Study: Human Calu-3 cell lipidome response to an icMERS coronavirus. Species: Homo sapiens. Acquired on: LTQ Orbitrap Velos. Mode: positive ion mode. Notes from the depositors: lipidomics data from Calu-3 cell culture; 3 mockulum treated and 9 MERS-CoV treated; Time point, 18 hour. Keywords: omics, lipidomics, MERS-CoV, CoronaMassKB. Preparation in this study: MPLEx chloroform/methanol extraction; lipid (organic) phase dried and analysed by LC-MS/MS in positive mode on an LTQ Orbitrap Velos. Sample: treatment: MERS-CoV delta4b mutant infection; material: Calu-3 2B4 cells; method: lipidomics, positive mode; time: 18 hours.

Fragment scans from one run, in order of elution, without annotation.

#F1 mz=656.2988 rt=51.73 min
203.2419 | 12
243.2988 | 8
255.2628 | 8
271.3416 | 8
315.3791 | 29
325.3990 | 8
343.3743 | 40
371.3257 | 26
373.3961 | 15
383.3052 | 18
476.5094 | 10
509.6553 | 20
532.6946 | 11
582.2437 | 11
593.6219 | 9
595.5811 | 11
596.6138 | 18
597.6982 | 12
598.5596 | 12
599.2997 | 10
600.3114 | 15
611.6760 | 16
612.6844 | 10
620.8489 | 9
621.8054 | 11
637.6855 | 47
638.5939 | 100
639.6689 | 42

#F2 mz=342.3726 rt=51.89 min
324.3707 | 100
325.3800 | 14

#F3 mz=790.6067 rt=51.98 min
183.9295 | 11
603.5737 | 6
604.6152 | 7
605.5872 | 89
649.6385 | 13
692.5284 | 8
730.5279 | 4
731.5536 | 8
732.5921 | 100
772.7781 | 6

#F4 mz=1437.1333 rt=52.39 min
705.6770 | 62
719.7839 | 3
732.6097 | 100
746.7231 | 9
915.6859 | 92

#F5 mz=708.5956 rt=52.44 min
124.9997 | 8
184.0731 | 100
185.0766 | 31
186.0775 | 22

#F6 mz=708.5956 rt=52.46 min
183.9637 | 100
185.0023 | 43
185.9829 | 27
690.6909 | 7

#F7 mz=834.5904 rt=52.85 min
183.9834 | 100
184.9831 | 24
186.0042 | 8
207.8490 | 6
627.6710 | 7
649.5834 | 27
747.6092 | 12
775.7426 | 6

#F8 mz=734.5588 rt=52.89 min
184.0043 | 100
185.0045 | 29
186.0032 | 10
350.3071 | 4

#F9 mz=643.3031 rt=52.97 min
267.3370 | 50
340.1221 | 9
341.2031 | 7
342.0688 | 18
623.8282 | 3
624.9876 | 7
626.2493 | 100

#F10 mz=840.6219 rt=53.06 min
654.8574 | 5
655.6510 | 100
699.5785 | 6
755.6436 | 19
780.6902 | 9
781.7025 | 6
782.7114 | 16

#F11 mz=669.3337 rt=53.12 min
283.3493 | 4
295.3374 | 3
523.5886 | 4
544.5464 | 100
545.5400 | 87
571.4690 | 3
611.6476 | 4
613.4282 | 13
650.8506 | 12
651.6949 | 19
652.5004 | 3

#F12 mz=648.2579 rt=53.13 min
474.2415 | 3
478.5107 | 5
507.5579 | 10
516.4314 | 3
519.5296 | 4
526.3698 | 9
536.3971 | 11
556.7064 | 3
559.6481 | 4
587.6209 | 3
588.6071 | 4
590.5566 | 3
591.5318 | 25
592.4504 | 100
594.0062 | 3
603.6508 | 4
605.8502 | 4
613.6174 | 3
618.5902 | 4
629.6917 | 21
630.6730 | 39
631.9712 | 6

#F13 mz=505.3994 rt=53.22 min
123.0586 | 4
151.1292 | 3
191.2198 | 3
245.2116 | 3
249.1212 | 4
263.1232 | 4
267.1283 | 4
293.3579 | 3
333.2593 | 5
389.4365 | 5
429.4906 | 6
433.4763 | 15
447.3700 | 15
448.5233 | 4
449.4663 | 15
451.5118 | 9
469.5288 | 12
484.4908 | 4
487.4775 | 100
488.5013 | 41
497.1370 | 12
498.1385 | 3

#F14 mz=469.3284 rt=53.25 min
148.9832 | 3
171.0042 | 5
197.1296 | 4
209.0938 | 3
211.1502 | 4
213.2310 | 6
226.1400 | 3
247.2228 | 3
253.2379 | 4
284.2243 | 4
290.1688 | 3
294.2264 | 4
309.2646 | 4
329.1965 | 100
330.2433 | 23
370.4539 | 4
381.3393 | 7
391.7172 | 4
395.3987 | 11
403.8327 | 3
405.3651 | 4
409.4598 | 14
411.4922 | 7
413.4469 | 4
425.3785 | 5
450.5356 | 20
451.5072 | 75
460.8312 | 4

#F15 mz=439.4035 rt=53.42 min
225.2127 | 4
297.2884 | 3
351.3428 | 29
365.3540 | 7
369.4179 | 8
379.3348 | 13
383.1354 | 6
403.3623 | 16
421.4320 | 100
422.4511 | 8

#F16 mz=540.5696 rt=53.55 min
268.3022 | 4
284.2839 | 5
312.3416 | 4
522.5958 | 100
523.6055 | 15

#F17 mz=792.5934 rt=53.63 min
184.0099 | 99
605.6771 | 14
606.6654 | 17
607.6653 | 100
649.6178 | 6
650.6639 | 19
651.6185 | 73
733.7004 | 3

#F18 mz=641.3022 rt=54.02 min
249.3026 | 4
267.2995 | 48
340.0490 | 19
419.5145 | 3
420.4278 | 7
421.3791 | 6
452.5457 | 5
477.3831 | 7
483.8716 | 3
528.4097 | 4
529.4094 | 8
567.4343 | 3
584.4167 | 13
585.5196 | 100
609.5836 | 4
620.8013 | 3
622.7203 | 31
623.7210 | 54
624.4087 | 49

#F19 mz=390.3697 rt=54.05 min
92.9822 | 6
123.0165 | 3
142.0100 | 14
166.1151 | 36
168.0843 | 11
173.0743 | 10
179.2286 | 9
194.2133 | 11
206.2031 | 4
208.0998 | 21
213.1830 | 11
214.0923 | 5
232.0844 | 6
234.1723 | 20
302.3454 | 3
306.3102 | 23
316.2900 | 4
320.3439 | 7
330.3837 | 16
331.2126 | 18
343.4214 | 13
347.2218 | 14
348.3829 | 35
362.3734 | 5
371.4568 | 5
372.3610 | 100
373.4214 | 39
381.4533 | 23

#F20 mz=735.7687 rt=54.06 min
184.0733 | 69
185.0769 | 15
186.0778 | 7
368.3886 | 100

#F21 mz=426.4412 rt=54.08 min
97.1335 | 4
111.0637 | 7
173.1051 | 5
175.1631 | 7
212.1618 | 5
216.2701 | 5
227.2366 | 5
259.2682 | 15
282.2516 | 12
287.3037 | 8
295.2839 | 12
298.3276 | 22
320.3415 | 4
324.3650 | 10
326.3325 | 5
329.1472 | 6
356.7578 | 9
366.4238 | 10
367.3260 | 6
370.3958 | 18
390.3238 | 8
391.4281 | 17
394.4753 | 11
395.4462 | 7
398.4451 | 6
399.4309 | 5
408.4584 | 100
409.4388 | 69

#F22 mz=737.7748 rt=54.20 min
350.2613 | 6
351.3125 | 4
369.4328 | 100
370.4224 | 51
376.2937 | 10
377.3719 | 9
388.3281 | 4
679.5407 | 14
719.7291 | 5

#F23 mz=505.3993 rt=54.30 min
95.0853 | 41
97.1008 | 39
99.1232 | 17
109.1010 | 51
111.1170 | 23
121.1015 | 29
123.1167 | 46
125.1324 | 22
135.1175 | 24
137.0976 | 17
211.8306 | 17
223.8123 | 16
245.1181 | 18
264.8922 | 20
275.2390 | 19
347.9540 | 19
429.1214 | 16
449.3510 | 27
458.4180 | 20
487.3991 | 27
487.4990 | 57
505.3968 | 100

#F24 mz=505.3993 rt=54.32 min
123.0320 | 5
163.1288 | 3
193.1632 | 4
211.2330 | 4
283.1419 | 4
377.3799 | 4
415.4873 | 4
431.5000 | 7
439.5388 | 6
445.4502 | 5
446.5071 | 6
449.5229 | 6
461.4846 | 5
486.5233 | 6
487.5155 | 100
488.4472 | 22
497.0131 | 14

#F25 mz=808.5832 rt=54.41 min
184.0260 | 91
624.6315 | 16
625.6234 | 6
628.7324 | 12
646.7487 | 5
747.6432 | 9
748.6359 | 100
749.6082 | 34

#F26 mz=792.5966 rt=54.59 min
183.9848 | 81
184.9949 | 3
605.6412 | 3
606.6688 | 8
607.6458 | 27
651.6033 | 100
792.5936 | 10

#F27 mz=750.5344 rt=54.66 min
183.9756 | 3
266.2215 | 4
267.2339 | 4
364.2715 | 85
365.2665 | 100
366.2554 | 44
385.2770 | 25
386.2726 | 44
387.2565 | 28
731.6387 | 9
732.5806 | 32

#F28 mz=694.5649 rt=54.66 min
184.0733 | 100
185.0768 | 28
186.0775 | 12

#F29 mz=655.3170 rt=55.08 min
151.1756 | 3
263.3024 | 5
267.2954 | 4
281.2296 | 71
340.0771 | 23
341.3329 | 4
369.4425 | 7
371.2997 | 4
413.2766 | 3
509.6648 | 19
531.5786 | 14
534.2559 | 5
597.6069 | 6
599.3337 | 6
636.6162 | 9
638.1020 | 100
638.8179 | 5

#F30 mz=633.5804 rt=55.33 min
135.1488 | 3
149.0414 | 5
151.1108 | 4
163.0783 | 3
165.1033 | 4
177.1160 | 4
179.1165 | 6
193.2325 | 4
249.1810 | 5
251.2076 | 3
267.1573 | 27
275.1968 | 20
293.2091 | 96
305.2626 | 7
321.2785 | 6
331.3830 | 5
349.2260 | 49
559.5417 | 19
577.5309 | 5
615.5798 | 18
616.5767 | 4
633.5767 | 100

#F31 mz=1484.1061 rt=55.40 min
583.8042 | 4
690.7625 | 17
716.7097 | 11
718.7257 | 34
720.7661 | 9
732.7655 | 24
736.7431 | 28
737.9026 | 15
742.6794 | 100
757.0027 | 11
762.8143 | 6
766.7292 | 47
768.6373 | 80
779.0220 | 12
949.7291 | 6

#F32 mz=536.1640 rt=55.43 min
147.0657 | 18
149.0448 | 48
167.0555 | 5
221.0844 | 14
223.0637 | 10
225.0430 | 4
239.0950 | 4
281.0512 | 100
299.0618 | 63
326.9660 | 18
341.0177 | 15
344.9766 | 20
355.0702 | 3
359.0287 | 9
415.0369 | 34

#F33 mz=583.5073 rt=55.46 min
135.0454 | 4
147.0510 | 4
149.1171 | 4
183.0814 | 4
185.0694 | 3
187.1550 | 6
201.1451 | 7
203.1838 | 7
243.2631 | 3
261.2963 | 5
267.2414 | 5
269.2057 | 17
271.2082 | 7
277.2660 | 7
279.2705 | 100
281.2987 | 4
285.3018 | 15
287.2644 | 6
297.2444 | 4
327.3826 | 4
419.4974 | 4
471.4965 | 5
491.5981 | 18
509.5510 | 10
527.4997 | 24
529.6913 | 4
547.6586 | 7
565.5165 | 33

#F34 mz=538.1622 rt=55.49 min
147.0657 | 25
149.0448 | 69
150.0434 | 9
151.0414 | 18
167.0552 | 7
221.0843 | 16
223.0772 | 11
224.0634 | 5
225.0592 | 6
281.0511 | 82
282.0515 | 41
283.0482 | 100
299.0615 | 51
300.0618 | 26
301.0588 | 63
326.9657 | 7
327.9664 | 4
328.9628 | 17
341.0172 | 7
343.0152 | 21
344.9759 | 7
346.9737 | 19
359.0286 | 5
361.0263 | 12
415.0364 | 11
416.0370 | 13
417.0348 | 84
505.1067 | 6

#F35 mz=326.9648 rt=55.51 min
71.0009 | 8
82.9965 | 4
151.0978 | 4
157.1604 | 3
174.9143 | 12
183.0550 | 6
221.1025 | 10
231.2058 | 11
248.2590 | 3
251.0479 | 100
251.7912 | 8
257.2717 | 12
266.0206 | 4
267.1671 | 20
280.3280 | 5
292.1858 | 14
297.2533 | 4
308.2857 | 9
309.2732 | 54

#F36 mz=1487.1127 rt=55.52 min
308.2492 | 6
522.6480 | 8
599.5121 | 4
668.6917 | 10
718.7982 | 54
719.7111 | 37
720.5903 | 6
723.7358 | 21
724.6906 | 21
726.6972 | 8
727.6442 | 21
732.7141 | 23
743.7966 | 35
744.5720 | 52
745.7006 | 16
757.7227 | 6
768.9211 | 81
769.8215 | 100
775.7911 | 22
782.8358 | 49
795.7357 | 22
854.8148 | 10
902.6495 | 6
925.3048 | 4
1203.8888 | 16
1463.1390 | 6

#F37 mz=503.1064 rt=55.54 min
147.0655 | 41
149.0448 | 100
167.0556 | 10
221.0842 | 30
239.0952 | 7
281.0511 | 99
299.0616 | 60
326.9658 | 34
341.0176 | 26
344.9764 | 36
359.0285 | 17
415.0368 | 55

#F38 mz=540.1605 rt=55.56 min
147.0655 | 17
149.0447 | 48
149.0621 | 11
150.0437 | 11
151.0414 | 36
223.0788 | 8
225.0595 | 7
281.0508 | 28
282.0515 | 26
283.0482 | 100
284.0483 | 31
285.0455 | 39
299.0610 | 18
300.0618 | 18
301.0589 | 62
302.0590 | 21
303.0564 | 24
328.9632 | 12
330.9601 | 8
343.0144 | 12
345.0126 | 12
346.9735 | 10
347.9737 | 8
348.9720 | 10
361.0257 | 9
417.0344 | 22
418.0341 | 17
419.0323 | 67

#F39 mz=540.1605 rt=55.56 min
282.0918 | 3
283.0864 | 11
284.0705 | 4
285.0882 | 5
507.1986 | 40
522.0367 | 5
523.2181 | 100

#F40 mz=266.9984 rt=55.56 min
224.9788 | 100

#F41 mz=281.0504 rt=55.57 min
114.0228 | 8
123.0183 | 4
125.1008 | 4
135.0851 | 7
137.1422 | 3
165.1983 | 9
170.1967 | 6
179.1157 | 3
183.1090 | 4
199.2474 | 4
201.1674 | 4
206.9667 | 11
239.1526 | 4
245.2045 | 37
253.7678 | 4
263.2921 | 100
264.2255 | 90
267.0614 | 29

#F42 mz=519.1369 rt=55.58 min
147.0652 | 19
149.0448 | 52
167.0551 | 7
221.0841 | 11
223.0647 | 5
225.0424 | 5
281.0510 | 100
299.0615 | 57
326.9657 | 18
341.0173 | 12
344.9758 | 22
359.0300 | 9
415.0359 | 23

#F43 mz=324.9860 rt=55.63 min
324.3619 | 1
324.8181 | 1
324.9863 | 100

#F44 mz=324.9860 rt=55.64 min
69.0380 | 4
85.0313 | 7
97.0100 | 4
111.0783 | 9
137.1320 | 7
143.0370 | 14
155.1285 | 4
179.2154 | 5
185.1130 | 5
253.2541 | 8
253.9822 | 5
255.2974 | 5
261.2756 | 8
265.3048 | 14
280.3145 | 4
289.2406 | 22
296.2722 | 6
307.3047 | 100

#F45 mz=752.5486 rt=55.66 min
266.3300 | 4
267.2973 | 4
361.2495 | 9
362.4034 | 15
363.3812 | 8
364.2972 | 74
365.2773 | 100
366.2695 | 45
387.2988 | 26
388.3216 | 50
389.3179 | 37
390.3197 | 40
391.3119 | 54
392.2977 | 31
693.5395 | 8
733.6555 | 8
734.6285 | 44

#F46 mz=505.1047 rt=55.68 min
147.0656 | 36
149.0448 | 100
150.0441 | 14
151.0414 | 26
163.0159 | 7
167.0549 | 9
221.0843 | 21
222.0862 | 6
223.0805 | 10
281.0510 | 50
282.0517 | 21
283.0482 | 56
299.0617 | 25
300.0618 | 10
301.0592 | 35
326.9644 | 12
327.9652 | 6
328.9630 | 30
341.0175 | 6
342.0165 | 4
343.0159 | 16
344.9764 | 11
345.9767 | 8
346.9736 | 34
361.0253 | 9
415.0375 | 6
417.0341 | 29
445.2716 | 7

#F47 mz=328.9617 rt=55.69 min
99.0354 | 11
175.0487 | 6
176.0192 | 4
241.2455 | 4
251.1681 | 44
252.9545 | 100
255.1918 | 11
271.0332 | 5
272.3365 | 7
273.1946 | 28
286.1085 | 4
297.2149 | 4
311.3233 | 31
312.1158 | 23

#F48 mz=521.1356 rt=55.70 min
252.2685 | 12
264.2686 | 100
265.2721 | 24
282.2793 | 21
283.0485 | 3
283.2821 | 5

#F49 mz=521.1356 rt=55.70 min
256.3216 | 4
264.2676 | 83
265.2585 | 21
281.0429 | 17
282.1571 | 16
283.0569 | 28
299.1005 | 6
301.0827 | 6
431.5025 | 7
449.4588 | 17
467.5369 | 6
491.5881 | 6
502.5708 | 60
503.5586 | 31
505.1487 | 100

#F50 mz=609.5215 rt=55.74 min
131.0327 | 4
135.0833 | 5
149.0773 | 4
157.1010 | 4
173.0651 | 4
185.1092 | 4
201.1330 | 5
203.1447 | 7
213.1379 | 7
261.3075 | 6
265.2903 | 3
267.1274 | 4
269.2155 | 10
277.2941 | 7
279.2472 | 100
285.2146 | 9
287.2475 | 6
295.3444 | 4
305.3264 | 27
311.2958 | 6
355.1174 | 12
535.5920 | 8
551.6119 | 4
553.4807 | 6
573.6670 | 5
590.7886 | 5
591.6830 | 47
592.5203 | 5

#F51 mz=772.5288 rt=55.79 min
120.9661 | 10
145.9979 | 4
164.0084 | 26
184.0734 | 100
185.0769 | 9
279.2682 | 4
463.2221 | 4
489.2377 | 7
609.5246 | 8
631.5068 | 28
649.5176 | 3
729.4828 | 59
772.5233 | 14
